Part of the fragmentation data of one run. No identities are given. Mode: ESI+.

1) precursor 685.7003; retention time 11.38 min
	123.120 : 27
	134.119 : 23
	166.160 : 24
	192.219 : 22
	211.178 : 27
	342.134 : 24
	345.259 : 28
	353.323 : 25
	358.239 : 21
	492.165 : 24
	511.766 : 28
	517.727 : 21
	562.855 : 23
	619.766 : 70
	620.791 : 34
	622.007 : 25
	627.881 : 22
	682.978 : 24
	683.021 : 23
	683.895 : 34
	683.962 : 30
	685.703 : 100

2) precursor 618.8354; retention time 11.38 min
	109.117 : 21
	115.138 : 19
	116.147 : 24
	124.134 : 22
	133.138 : 68
	139.113 : 22
	163.129 : 22
	165.190 : 27
	166.165 : 23
	195.130 : 20
	218.175 : 24
	239.239 : 89
	253.254 : 24
	363.437 : 27
	491.491 : 20
	494.718 : 27
	554.763 : 23
	560.712 : 39
	560.744 : 38
	616.775 : 32
	616.817 : 25
	618.836 : 100

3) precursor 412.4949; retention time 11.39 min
	92.092 : 6
	95.116 : 7
	123.086 : 7
	132.144 : 5
	133.106 : 5
	135.047 : 6
	156.823 : 5
	158.207 : 25
	165.215 : 4
	187.161 : 6
	189.078 : 5
	217.244 : 5
	241.276 : 6
	255.319 : 4
	285.271 : 6
	327.041 : 5
	370.908 : 3
	371.215 : 6
	379.461 : 4
	408.208 : 3
	409.853 : 3
	412.497 : 100

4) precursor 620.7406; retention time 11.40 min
	97.088 : 21
	124.134 : 21
	133.130 : 100
	141.149 : 23
	150.094 : 21
	163.208 : 21
	178.208 : 21
	183.160 : 21
	191.173 : 23
	239.228 : 25
	291.324 : 24
	361.360 : 25
	362.421 : 27
	466.687 : 30
	492.721 : 21
	510.732 : 49
	520.756 : 30
	540.192 : 22
	563.669 : 23
	591.306 : 20
	618.800 : 93
	620.740 : 75

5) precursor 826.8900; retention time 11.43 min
	164.174 : 19
	166.145 : 15
	227.016 : 16
	235.155 : 16
	261.156 : 23
	279.173 : 25
	307.173 : 88
	307.237 : 16
	308.176 : 28
	325.189 : 85
	326.187 : 17
	335.251 : 16
	363.263 : 24
	381.273 : 100
	382.278 : 17
	437.348 : 40
	455.364 : 21
	510.725 : 18
	522.690 : 15
	524.732 : 16
	540.692 : 16
	824.915 : 16

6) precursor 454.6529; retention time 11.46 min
	110.910 : 2
	133.148 : 3
	158.208 : 2
	246.792 : 2
	260.774 : 2
	353.213 : 2
	442.715 : 2
	451.197 : 2
	452.673 : 100
	454.653 : 77

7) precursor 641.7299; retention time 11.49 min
	68.935 : 16
	107.130 : 10
	121.138 : 12
	124.130 : 10
	132.138 : 11
	140.136 : 15
	141.119 : 16
	166.156 : 10
	204.213 : 13
	214.229 : 16
	217.113 : 12
	278.298 : 11
	339.264 : 14
	482.688 : 15
	492.718 : 10
	510.736 : 13
	512.971 : 10
	574.711 : 12
	574.814 : 10
	575.719 : 12
	622.749 : 12
	641.732 : 100

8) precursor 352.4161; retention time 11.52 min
	113.068 : 12
	139.116 : 7
	146.146 : 10
	150.155 : 7
	163.129 : 9
	176.133 : 9
	271.315 : 7
	279.185 : 13
	288.746 : 7
	293.263 : 6
	304.357 : 9
	313.224 : 9
	335.364 : 7
	352.416 : 100

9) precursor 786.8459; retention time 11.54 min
	103.071 : 7
	124.123 : 31
	164.056 : 9
	184.130 : 100
	184.168 : 9
	185.134 : 15
	191.077 : 7
	209.059 : 7
	462.416 : 7
	466.679 : 20
	491.443 : 7
	492.712 : 7
	498.982 : 9
	508.736 : 18
	510.724 : 23
	511.720 : 8
	522.763 : 17
	523.773 : 8
	524.539 : 11
	648.826 : 9
	784.071 : 8
	786.851 : 14

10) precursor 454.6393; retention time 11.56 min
	90.961 : 3
	123.153 : 3
	125.133 : 3
	126.167 : 4
	137.175 : 4
	139.124 : 3
	159.009 : 3
	166.212 : 3
	205.167 : 3
	208.088 : 4
	258.224 : 4
	278.252 : 3
	307.700 : 3
	321.301 : 4
	325.327 : 4
	354.228 : 4
	395.057 : 3
	437.697 : 4
	439.350 : 4
	446.942 : 3
	451.670 : 3
	452.658 : 100

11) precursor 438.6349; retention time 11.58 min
	98.123 : 90
	104.137 : 81
	124.125 : 77
	140.184 : 100
	145.143 : 87
	172.161 : 73
	173.166 : 97
	179.231 : 82
	209.255 : 79
	223.264 : 92
	225.928 : 74
	262.221 : 52
	263.278 : 81
	266.264 : 68
	289.343 : 50
	306.276 : 63
	371.271 : 56
	375.404 : 53
	391.329 : 45
	404.883 : 84
	413.837 : 55

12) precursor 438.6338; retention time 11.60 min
	112.146 : 54
	127.130 : 36
	135.155 : 55
	149.174 : 58
	174.104 : 100
	184.226 : 57
	196.232 : 51
	200.254 : 53
	204.167 : 41
	212.256 : 41
	253.192 : 53
	280.313 : 53
	283.102 : 51
	294.341 : 41
	295.239 : 35
	301.261 : 38
	363.868 : 56
	364.038 : 49

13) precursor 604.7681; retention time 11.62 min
	104.081 : 43
	124.127 : 45
	135.042 : 43
	140.160 : 49
	166.151 : 49
	265.116 : 40
	334.379 : 43
	336.356 : 38
	338.397 : 43
	347.261 : 38
	429.413 : 39
	472.399 : 45
	483.687 : 38
	520.731 : 74
	520.762 : 41
	538.745 : 58
	556.664 : 40
	561.454 : 44
	572.770 : 44
	585.790 : 46
	601.749 : 53
	602.731 : 100

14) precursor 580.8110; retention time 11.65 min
	125.125 : 20
	133.131 : 19
	144.114 : 20
	146.838 : 21
	155.056 : 21
	195.189 : 28
	249.139 : 25
	263.187 : 20
	280.339 : 20
	299.262 : 18
	311.347 : 26
	465.668 : 20
	492.692 : 100
	494.702 : 24
	510.712 : 20
	511.710 : 19
	516.313 : 21
	520.737 : 51
	523.744 : 25
	538.755 : 26
	578.781 : 20
	578.947 : 25

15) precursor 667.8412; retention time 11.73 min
	109.133 : 30
	132.142 : 32
	135.162 : 34
	136.158 : 31
	146.119 : 46
	170.142 : 36
	191.237 : 34
	219.189 : 36
	429.413 : 34
	466.672 : 35
	486.591 : 40
	492.694 : 46
	493.214 : 36
	510.579 : 44
	510.715 : 100
	511.718 : 72
	512.801 : 43
	515.655 : 38
	539.754 : 31
	618.806 : 34
	621.543 : 32
	648.833 : 47

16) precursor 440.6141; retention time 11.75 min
	165.184 : 72
	191.198 : 83
	216.984 : 73
	253.186 : 59
	272.246 : 53
	292.152 : 88
	303.242 : 61
	340.250 : 48
	375.434 : 67
	383.244 : 61
	385.392 : 67
	394.421 : 72
	399.356 : 48
	402.465 : 73
	403.367 : 66
	403.467 : 66
	425.467 : 58
	438.462 : 100
	438.525 : 77
	438.745 : 50

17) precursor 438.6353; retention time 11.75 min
	109.108 : 50
	109.135 : 50
	111.125 : 38
	124.124 : 43
	158.197 : 31
	167.093 : 45
	182.218 : 32
	184.223 : 54
	186.236 : 100
	195.175 : 34
	201.116 : 32
	215.137 : 33
	266.192 : 30
	295.246 : 42
	302.270 : 33
	312.366 : 34
	319.899 : 37
	366.276 : 39
	393.332 : 47
	406.139 : 50
	433.493 : 37
	436.358 : 31

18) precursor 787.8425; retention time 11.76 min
	124.123 : 7
	164.054 : 9
	184.128 : 100
	185.127 : 9
	279.322 : 7
	334.168 : 7
	456.257 : 6
	466.672 : 14
	466.723 : 6
	482.667 : 6
	508.696 : 7
	508.731 : 7
	508.766 : 6
	510.712 : 12
	511.711 : 17
	517.571 : 6
	522.751 : 11
	522.783 : 12
	523.763 : 6
	628.835 : 7
	745.714 : 6
	785.922 : 7

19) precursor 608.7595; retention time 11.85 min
	80.983 : 31
	125.092 : 35
	157.161 : 36
	170.211 : 42
	239.128 : 34
	284.333 : 92
	285.340 : 41
	302.240 : 48
	306.370 : 44
	331.277 : 32
	354.415 : 35
	452.537 : 48
	474.535 : 39
	520.658 : 100
	538.671 : 34
	554.684 : 35
	581.736 : 32
	593.601 : 38
	605.615 : 32
	605.668 : 33
	606.736 : 48
	606.784 : 60

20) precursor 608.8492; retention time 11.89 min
	115.121 : 35
	125.112 : 37
	140.153 : 34
	155.162 : 33
	173.215 : 33
	175.091 : 32
	177.167 : 37
	281.945 : 35
	343.327 : 31
	369.401 : 34
	398.461 : 35
	435.476 : 34
	482.685 : 55
	483.668 : 62
	520.733 : 100
	521.747 : 60
	522.715 : 38
	554.755 : 58
	606.691 : 32
	606.747 : 34
	606.861 : 72
	608.845 : 60

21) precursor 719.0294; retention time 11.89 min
	133.126 : 12
	166.150 : 12
	184.129 : 22
	265.246 : 18
	265.328 : 13
	266.320 : 15
	267.315 : 15
	283.347 : 14
	306.367 : 15
	313.373 : 12
	447.166 : 13
	466.672 : 52
	510.715 : 12
	522.758 : 16
	575.674 : 38
	576.670 : 12
	577.691 : 29
	578.692 : 27
	605.736 : 12
	631.752 : 13
	717.011 : 18
	719.030 : 100

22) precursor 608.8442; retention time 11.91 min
	85.111 : 18
	126.936 : 17
	140.183 : 16
	163.147 : 17
	219.083 : 14
	282.351 : 17
	336.363 : 16
	339.250 : 14
	350.198 : 18
	355.172 : 15
	433.261 : 15
	441.218 : 16
	466.678 : 20
	479.668 : 16
	482.665 : 27
	506.713 : 15
	520.733 : 100
	539.746 : 20
	554.735 : 24
	557.325 : 15
	606.790 : 27
	606.873 : 29

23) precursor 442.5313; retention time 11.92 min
	96.118 : 12
	124.121 : 11
	137.135 : 12
	167.829 : 9
	247.177 : 9
	263.310 : 12
	270.122 : 9
	290.229 : 9
	299.281 : 14
	299.924 : 15
	307.320 : 11
	308.307 : 10
	310.987 : 12
	349.406 : 9
	385.349 : 16
	386.290 : 12
	399.344 : 11
	424.479 : 11
	440.376 : 12
	440.683 : 12
	442.530 : 100

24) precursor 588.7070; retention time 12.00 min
	111.085 : 6
	111.115 : 7
	125.125 : 7
	125.167 : 6
	166.143 : 9
	195.181 : 11
	202.039 : 6
	344.030 : 6
	347.338 : 8
	364.440 : 7
	388.453 : 7
	429.223 : 6
	447.521 : 6
	466.754 : 6
	467.674 : 6
	541.611 : 8
	552.941 : 6
	569.749 : 6
	570.730 : 6
	585.673 : 6
	586.778 : 6
	588.710 : 100

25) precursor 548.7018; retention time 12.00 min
	88.986 : 61
	144.185 : 50
	154.149 : 55
	184.128 : 66
	256.132 : 54
	278.226 : 49
	403.346 : 56
	409.394 : 55
	464.656 : 80
	490.946 : 72
	492.696 : 100
	510.710 : 83
	530.641 : 49
	530.690 : 70
	534.724 : 89
	542.125 : 48
	544.748 : 54
	545.528 : 52
	546.499 : 54
	546.739 : 55
	546.791 : 51
	548.702 : 72

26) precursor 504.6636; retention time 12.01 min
	124.125 : 41
	124.149 : 23
	135.044 : 15
	173.116 : 21
	221.209 : 15
	247.313 : 15
	251.237 : 19
	305.145 : 18
	306.278 : 16
	359.319 : 17
	379.706 : 20
	445.089 : 16
	446.445 : 15
	454.907 : 16
	458.305 : 17
	482.957 : 18
	490.695 : 16
	501.250 : 25
	501.548 : 22
	501.668 : 48
	502.683 : 49
	504.660 : 100

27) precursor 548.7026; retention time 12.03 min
	72.937 : 65
	97.133 : 63
	106.089 : 58
	124.122 : 50
	135.157 : 47
	181.216 : 59
	191.196 : 48
	205.217 : 56
	206.006 : 52
	211.160 : 61
	257.184 : 54
	336.287 : 47
	370.458 : 60
	492.699 : 100
	500.655 : 51
	510.713 : 90
	532.698 : 95
	533.723 : 61
	534.740 : 51
	545.732 : 53
	546.684 : 96
	548.705 : 90

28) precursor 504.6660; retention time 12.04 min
	109.131 : 20
	115.088 : 18
	166.146 : 23
	169.215 : 18
	263.249 : 17
	291.279 : 19
	305.340 : 20
	308.380 : 18
	330.724 : 18
	391.430 : 14
	407.258 : 15
	454.904 : 17
	457.536 : 18
	459.520 : 17
	460.830 : 14
	483.154 : 19
	496.376 : 26
	501.673 : 50
	501.807 : 17
	502.494 : 18
	502.677 : 32
	504.665 : 100

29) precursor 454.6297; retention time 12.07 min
	97.130 : 46
	111.152 : 49
	126.163 : 89
	135.043 : 44
	161.177 : 48
	182.850 : 45
	223.775 : 50
	319.960 : 56
	329.298 : 48
	377.459 : 58
	394.812 : 58
	412.236 : 50
	414.370 : 56
	417.041 : 46
	419.841 : 57
	434.019 : 46
	436.657 : 100
	436.744 : 49
	437.476 : 59
	452.686 : 56

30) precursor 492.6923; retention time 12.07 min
	110.106 : 3
	123.155 : 4
	124.121 : 3
	161.175 : 4
	162.110 : 3
	178.197 : 4
	202.883 : 3
	226.286 : 3
	321.227 : 3
	333.260 : 3
	354.748 : 3
	355.171 : 3
	369.395 : 4
	383.431 : 3
	478.683 : 4
	489.247 : 4
	490.453 : 3
	490.515 : 3
	490.677 : 4
	490.726 : 3
	492.694 : 100

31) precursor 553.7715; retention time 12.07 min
	147.181 : 18
	164.190 : 16
	168.136 : 18
	279.302 : 16
	282.355 : 19
	297.320 : 35
	326.239 : 19
	428.055 : 16
	464.657 : 30
	465.658 : 21
	465.703 : 16
	492.691 : 40
	493.695 : 24
	510.707 : 31
	517.606 : 18
	520.735 : 20
	534.709 : 38
	550.786 : 100
	550.868 : 18
	551.791 : 89
	553.763 : 23
	553.779 : 33

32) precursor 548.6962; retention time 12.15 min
	113.077 : 57
	123.157 : 51
	124.121 : 48
	135.153 : 46
	142.169 : 42
	208.169 : 41
	221.209 : 40
	247.086 : 53
	282.354 : 47
	287.077 : 50
	351.307 : 49
	461.554 : 47
	492.689 : 93
	506.703 : 42
	508.688 : 88
	510.711 : 78
	520.719 : 52
	525.509 : 46
	530.681 : 100
	532.699 : 43
	533.685 : 89
	545.728 : 43

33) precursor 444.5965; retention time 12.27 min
	118.119 : 78
	123.114 : 82
	152.159 : 51
	166.156 : 100
	167.152 : 85
	184.140 : 47
	185.036 : 88
	234.223 : 47
	252.317 : 58
	273.305 : 69
	317.207 : 52
	326.294 : 58
	332.264 : 37
	333.276 : 75
	400.062 : 53
	407.328 : 70
	410.053 : 53
	428.498 : 33
	442.458 : 66

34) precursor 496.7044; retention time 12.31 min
	117.130 : 4
	124.121 : 3
	237.033 : 4
	244.165 : 4
	272.236 : 4
	278.306 : 4
	304.378 : 3
	373.446 : 4
	413.412 : 5
	414.893 : 4
	429.835 : 6
	452.652 : 4
	478.692 : 19
	479.685 : 4
	483.427 : 4
	486.168 : 4
	493.710 : 14
	494.099 : 5
	494.550 : 4
	494.724 : 52
	496.706 : 100

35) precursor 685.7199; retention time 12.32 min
	117.140 : 19
	124.128 : 18
	155.184 : 13
	174.872 : 17
	175.187 : 16
	178.165 : 14
	181.190 : 15
	182.187 : 15
	185.189 : 24
	195.215 : 13
	233.243 : 16
	347.390 : 17
	369.358 : 16
	373.192 : 13
	617.710 : 100
	618.674 : 13
	618.721 : 52
	619.115 : 13
	666.874 : 14
	682.808 : 20
	682.917 : 13
	683.949 : 13

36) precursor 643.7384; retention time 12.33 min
	115.129 : 16
	125.124 : 13
	133.125 : 12
	135.136 : 13
	137.154 : 19
	138.145 : 26
	139.134 : 15
	337.106 : 10
	508.735 : 9
	509.716 : 12
	510.724 : 15
	511.749 : 12
	522.782 : 12
	523.764 : 10
	559.677 : 9
	597.670 : 10
	597.757 : 11
	605.739 : 10
	640.771 : 11
	641.799 : 14
	641.884 : 14
	643.738 : 100

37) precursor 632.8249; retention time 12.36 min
	122.011 : 6
	122.117 : 5
	122.136 : 5
	123.132 : 11
	123.151 : 5
	124.077 : 8
	124.127 : 100
	125.115 : 10
	125.130 : 19
	126.129 : 5
	127.125 : 4
	151.094 : 5
	269.337 : 6
	313.822 : 5
	321.276 : 5
	508.707 : 14
	509.717 : 5
	511.721 : 5
	511.755 : 5
	530.699 : 7
	578.814 : 5
	632.821 : 11

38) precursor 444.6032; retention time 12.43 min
	108.121 : 83
	123.120 : 59
	124.128 : 100
	159.168 : 51
	207.757 : 54
	211.097 : 54
	251.154 : 76
	284.314 : 73
	285.875 : 79
	286.123 : 57
	313.259 : 46
	364.441 : 59
	385.306 : 63
	385.412 : 62
	390.463 : 49
	397.384 : 49
	398.431 : 83
	399.448 : 66
	403.352 : 62
	407.415 : 76
	409.311 : 80
	418.419 : 49

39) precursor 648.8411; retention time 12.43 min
	105.108 : 24
	122.114 : 25
	137.154 : 29
	138.183 : 28
	139.129 : 39
	140.123 : 29
	143.128 : 47
	158.147 : 26
	180.174 : 28
	195.189 : 24
	232.208 : 24
	239.228 : 27
	240.790 : 27
	262.331 : 27
	294.876 : 27
	311.263 : 24
	399.404 : 29
	510.734 : 25
	522.758 : 40
	631.827 : 33
	646.630 : 28
	646.839 : 100

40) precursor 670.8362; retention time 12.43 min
	108.115 : 12
	109.143 : 11
	123.133 : 11
	124.128 : 15
	135.048 : 10
	163.152 : 17
	166.023 : 15
	166.152 : 49
	345.271 : 11
	358.288 : 10
	408.386 : 13
	433.337 : 11
	510.722 : 12
	538.778 : 11
	630.826 : 10
	667.610 : 13
	667.656 : 13
	668.293 : 14
	668.630 : 10
	668.847 : 18
	668.958 : 12
	670.832 : 100

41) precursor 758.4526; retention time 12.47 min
	149.089 : 19
	184.129 : 24
	221.153 : 15
	225.109 : 19
	239.167 : 49
	240.167 : 14
	281.134 : 45
	295.190 : 14
	299.152 : 100
	300.152 : 37
	301.151 : 23
	341.120 : 13
	355.177 : 51
	356.175 : 18
	359.135 : 52
	360.136 : 15
	415.165 : 25
	416.167 : 17
	429.219 : 51
	430.222 : 18
	503.260 : 32
	713.597 : 13

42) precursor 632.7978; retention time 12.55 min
	124.122 : 100
	125.118 : 17
	126.115 : 8
	126.138 : 7
	166.146 : 19
	211.261 : 8
	282.203 : 7
	310.233 : 8
	311.375 : 8
	329.246 : 8
	337.305 : 9
	350.383 : 8
	390.454 : 7
	482.667 : 12
	508.690 : 17
	510.702 : 22
	511.705 : 10
	590.812 : 9
	613.808 : 8
	629.758 : 12
	630.777 : 9
	632.790 : 17

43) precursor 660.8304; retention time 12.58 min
	124.120 : 28
	125.106 : 30
	126.115 : 14
	145.121 : 18
	151.131 : 13
	152.127 : 13
	153.169 : 16
	166.139 : 15
	235.282 : 16
	255.236 : 14
	291.312 : 24
	301.232 : 13
	301.301 : 13
	358.444 : 13
	375.359 : 13
	480.682 : 13
	510.704 : 33
	576.698 : 15
	657.804 : 14
	658.811 : 27
	658.907 : 17
	660.830 : 100

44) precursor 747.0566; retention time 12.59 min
	110.137 : 11
	112.079 : 10
	184.124 : 30
	291.333 : 9
	468.859 : 10
	480.683 : 13
	481.694 : 10
	482.664 : 17
	510.699 : 24
	522.747 : 37
	522.836 : 10
	523.749 : 14
	553.658 : 10
	605.722 : 9
	690.387 : 12
	709.580 : 100
	709.686 : 10
	710.589 : 25
	743.852 : 10
	745.037 : 51
	745.132 : 9
	747.057 : 38

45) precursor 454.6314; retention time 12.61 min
	97.127 : 62
	105.014 : 67
	111.144 : 78
	126.161 : 69
	132.139 : 78
	144.906 : 72
	164.121 : 73
	177.209 : 64
	188.019 : 65
	214.273 : 62
	227.962 : 59
	241.080 : 80
	250.927 : 60
	265.163 : 62
	274.035 : 71
	282.826 : 67
	310.042 : 60
	311.932 : 74
	355.090 : 73
	413.485 : 58
	436.119 : 100

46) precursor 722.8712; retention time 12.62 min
	171.195 : 17
	184.126 : 27
	218.140 : 18
	272.225 : 17
	292.357 : 16
	296.359 : 16
	440.535 : 23
	454.705 : 17
	482.667 : 28
	483.671 : 26
	505.651 : 16
	510.707 : 34
	511.731 : 17
	522.748 : 41
	538.750 : 30
	539.752 : 17
	622.376 : 17
	719.021 : 37
	720.036 : 92
	720.839 : 18
	721.039 : 37
	722.872 : 100

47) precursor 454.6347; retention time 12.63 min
	86.956 : 86
	92.083 : 100
	126.162 : 77
	171.025 : 69
	183.075 : 69
	191.215 : 66
	195.245 : 85
	205.154 : 66
	227.745 : 89
	230.091 : 67
	328.923 : 71
	399.798 : 83
	420.161 : 65
	437.984 : 67

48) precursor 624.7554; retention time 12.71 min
	121.118 : 13
	135.022 : 14
	166.115 : 16
	236.278 : 13
	249.120 : 14
	252.301 : 19
	264.307 : 100
	265.310 : 28
	266.320 : 20
	276.333 : 14
	282.319 : 29
	282.355 : 36
	284.331 : 16
	296.371 : 23
	369.370 : 26
	520.657 : 26
	521.656 : 17
	522.676 : 22
	523.661 : 17
	607.742 : 18
	622.123 : 15
	622.587 : 14

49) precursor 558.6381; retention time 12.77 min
	179.130 : 9
	193.236 : 8
	213.180 : 8
	258.314 : 7
	270.142 : 9
	270.312 : 7
	270.334 : 8
	274.264 : 8
	293.242 : 8
	349.188 : 6
	351.312 : 6
	380.442 : 7
	408.945 : 7
	409.375 : 6
	537.690 : 10
	537.755 : 7
	555.649 : 14
	555.706 : 7
	555.767 : 7
	556.660 : 47
	556.742 : 7
	558.638 : 100

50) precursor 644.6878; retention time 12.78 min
	109.091 : 28
	110.090 : 16
	111.107 : 15
	124.101 : 28
	191.210 : 19
	226.277 : 14
	249.280 : 14
	252.307 : 19
	264.305 : 100
	265.305 : 22
	276.237 : 14
	282.323 : 51
	291.241 : 15
	321.280 : 14
	341.352 : 14
	375.268 : 15
	507.212 : 14
	509.440 : 18
	512.482 : 16
	630.658 : 17
	641.676 : 17
	644.690 : 100

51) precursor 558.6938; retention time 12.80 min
	141.164 : 9
	175.194 : 12
	225.150 : 9
	263.166 : 14
	265.221 : 8
	270.335 : 10
	288.288 : 8
	289.362 : 11
	307.354 : 9
	312.271 : 14
	340.374 : 8
	405.462 : 9
	429.359 : 8
	483.668 : 10
	500.595 : 8
	517.545 : 8
	523.623 : 8
	539.699 : 8
	541.701 : 9
	555.706 : 14
	556.713 : 56
	558.694 : 100

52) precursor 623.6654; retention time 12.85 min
	124.130 : 5
	197.130 : 5
	252.283 : 10
	254.301 : 8
	264.213 : 5
	264.288 : 100
	265.293 : 24
	266.297 : 5
	268.333 : 5
	282.300 : 15
	282.336 : 15
	283.302 : 15
	283.337 : 10
	297.370 : 5
	482.561 : 7
	511.601 : 6
	520.621 : 6
	520.635 : 5
	574.628 : 5
	586.636 : 8
	604.653 : 6
	622.069 : 11

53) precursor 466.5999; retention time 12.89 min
	107.104 : 40
	124.054 : 30
	140.166 : 30
	177.190 : 30
	186.217 : 34
	191.053 : 42
	202.134 : 38
	207.196 : 29
	212.266 : 29
	226.280 : 56
	240.299 : 100
	244.302 : 30
	245.306 : 35
	254.319 : 55
	258.318 : 42
	268.333 : 56
	282.350 : 62
	286.230 : 30
	329.187 : 29
	343.272 : 39
	435.530 : 34
	464.561 : 52

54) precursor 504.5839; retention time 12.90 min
	109.084 : 8
	124.107 : 8
	133.119 : 7
	240.300 : 9
	256.299 : 19
	261.185 : 8
	270.318 : 15
	274.204 : 8
	277.145 : 12
	280.278 : 8
	286.348 : 8
	309.127 : 6
	313.212 : 8
	322.384 : 7
	349.365 : 7
	352.135 : 7
	366.967 : 10
	433.457 : 8
	458.467 : 7
	485.041 : 8
	502.590 : 7
	504.585 : 100

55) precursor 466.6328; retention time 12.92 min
	111.145 : 88
	126.153 : 79
	138.152 : 79
	174.892 : 100
	181.197 : 73
	214.255 : 75
	235.173 : 82
	248.788 : 72
	262.178 : 72
	263.045 : 98
	270.332 : 91
	293.272 : 76
	355.327 : 90
	379.720 : 90
	404.178 : 93
	447.490 : 82
	452.352 : 72

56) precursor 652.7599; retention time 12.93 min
	118.110 : 12
	134.020 : 11
	135.148 : 12
	161.162 : 12
	165.196 : 22
	169.200 : 13
	177.195 : 12
	218.087 : 14
	264.322 : 100
	265.325 : 18
	282.334 : 25
	284.326 : 11
	355.413 : 12
	510.660 : 11
	535.672 : 11
	536.688 : 49
	537.683 : 22
	538.703 : 21
	610.809 : 13
	634.784 : 17
	649.782 : 16
	650.865 : 16

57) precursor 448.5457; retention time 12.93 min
	107.988 : 9
	123.143 : 10
	124.110 : 21
	144.106 : 14
	166.129 : 12
	180.972 : 7
	207.171 : 11
	210.140 : 12
	229.197 : 13
	231.254 : 11
	243.111 : 12
	247.182 : 15
	261.265 : 19
	299.216 : 17
	319.327 : 10
	320.304 : 11
	388.016 : 12
	401.353 : 10
	403.271 : 8
	415.373 : 7
	446.486 : 8
	448.544 : 100

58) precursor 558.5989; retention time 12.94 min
	103.046 : 8
	124.096 : 7
	139.161 : 5
	144.146 : 6
	166.113 : 7
	213.020 : 6
	219.036 : 6
	270.293 : 5
	272.204 : 6
	275.850 : 5
	281.098 : 6
	283.331 : 8
	288.333 : 5
	319.293 : 5
	372.190 : 6
	461.399 : 6
	465.160 : 6
	510.126 : 6
	555.606 : 6
	556.564 : 7
	556.622 : 25
	558.600 : 100

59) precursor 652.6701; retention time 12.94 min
	120.068 : 14
	120.090 : 14
	147.130 : 17
	245.267 : 14
	252.283 : 36
	253.288 : 57
	264.287 : 100
	265.289 : 26
	282.299 : 30
	282.332 : 21
	283.302 : 24
	292.314 : 12
	307.285 : 13
	370.398 : 14
	434.011 : 16
	454.531 : 14
	455.534 : 13
	482.557 : 15
	520.609 : 17
	536.616 : 60
	537.614 : 45
	616.638 : 20

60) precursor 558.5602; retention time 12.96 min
	110.856 : 6
	132.098 : 6
	147.132 : 6
	151.100 : 7
	197.074 : 6
	253.249 : 6
	266.217 : 7
	275.164 : 6
	297.272 : 6
	315.097 : 6
	466.535 : 9
	498.360 : 7
	510.809 : 6
	519.562 : 7
	537.595 : 6
	538.559 : 6
	546.904 : 6
	555.557 : 12
	555.622 : 7
	556.347 : 6
	556.582 : 28
	558.559 : 100

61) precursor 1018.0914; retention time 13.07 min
	110.066 : 3
	141.100 : 3
	144.114 : 4
	165.114 : 4
	166.094 : 3
	376.217 : 3
	376.975 : 3
	479.735 : 3
	480.511 : 7
	480.544 : 23
	481.547 : 15
	482.527 : 100
	483.529 : 49
	484.530 : 5
	486.801 : 3
	494.566 : 4
	495.566 : 4
	510.561 : 4
	522.590 : 3
	536.562 : 3
	536.593 : 3
	538.584 : 6

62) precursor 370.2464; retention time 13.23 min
	118.070 : 7
	124.087 : 100
	148.032 : 9
	165.111 : 8
	186.910 : 13
	188.119 : 8
	188.921 : 9
	189.116 : 10
	191.089 : 8
	204.921 : 9
	214.102 : 10
	230.140 : 14
	238.163 : 11
	240.032 : 9
	248.128 : 8
	256.110 : 10
	268.264 : 15
	272.152 : 12
	273.136 : 9
	328.316 : 10
	329.192 : 8
	353.149 : 9

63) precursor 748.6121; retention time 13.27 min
	111.116 : 6
	125.999 : 7
	129.142 : 6
	163.064 : 8
	183.857 : 8
	184.072 : 100
	185.074 : 23
	185.099 : 8
	186.077 : 7
	264.263 : 6
	267.277 : 8
	269.188 : 8
	269.214 : 6
	298.857 : 6
	309.290 : 6
	356.958 : 7
	496.332 : 6
	604.545 : 12
	605.544 : 41
	606.547 : 9
	607.542 : 6
	610.462 : 6

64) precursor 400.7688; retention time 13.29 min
	184.073 : 100
	195.983 : 17
	214.920 : 19
	235.108 : 15
	256.001 : 41
	256.130 : 27
	264.271 : 25
	265.272 : 18
	266.274 : 17
	267.005 : 20
	274.007 : 20
	294.169 : 26
	323.199 : 17
	337.205 : 65
	338.206 : 27
	339.221 : 21
	355.216 : 19
	369.754 : 16
	371.270 : 23
	379.746 : 24
	380.267 : 24
	388.218 : 18

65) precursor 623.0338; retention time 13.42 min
	105.985 : 34
	206.961 : 35
	216.003 : 27
	226.942 : 27
	228.998 : 26
	232.986 : 26
	291.939 : 26
	371.955 : 27
	440.526 : 43
	450.917 : 30
	464.869 : 32
	475.984 : 31
	480.949 : 36
	481.891 : 33
	490.799 : 27
	511.931 : 39
	525.901 : 32
	539.813 : 27
	540.004 : 65
	543.792 : 26
	558.015 : 48
	623.030 : 100

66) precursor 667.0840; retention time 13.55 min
	382.923 : 9
	428.786 : 11
	485.126 : 9
	487.783 : 14
	492.902 : 11
	495.009 : 10
	504.809 : 11
	506.844 : 10
	512.903 : 10
	535.871 : 10
	550.847 : 10
	550.884 : 11
	555.911 : 11
	563.846 : 13
	577.097 : 10
	598.801 : 12
	598.903 : 13
	622.030 : 100
	622.149 : 13
	623.031 : 23
	626.161 : 11
	650.838 : 10

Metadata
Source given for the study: Pseudomonas aeruginosa group
Instrument: maXis
Run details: setting: pH 6.5; material: sputum culture in artificial CF medium
Data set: WinCF pH Experiments
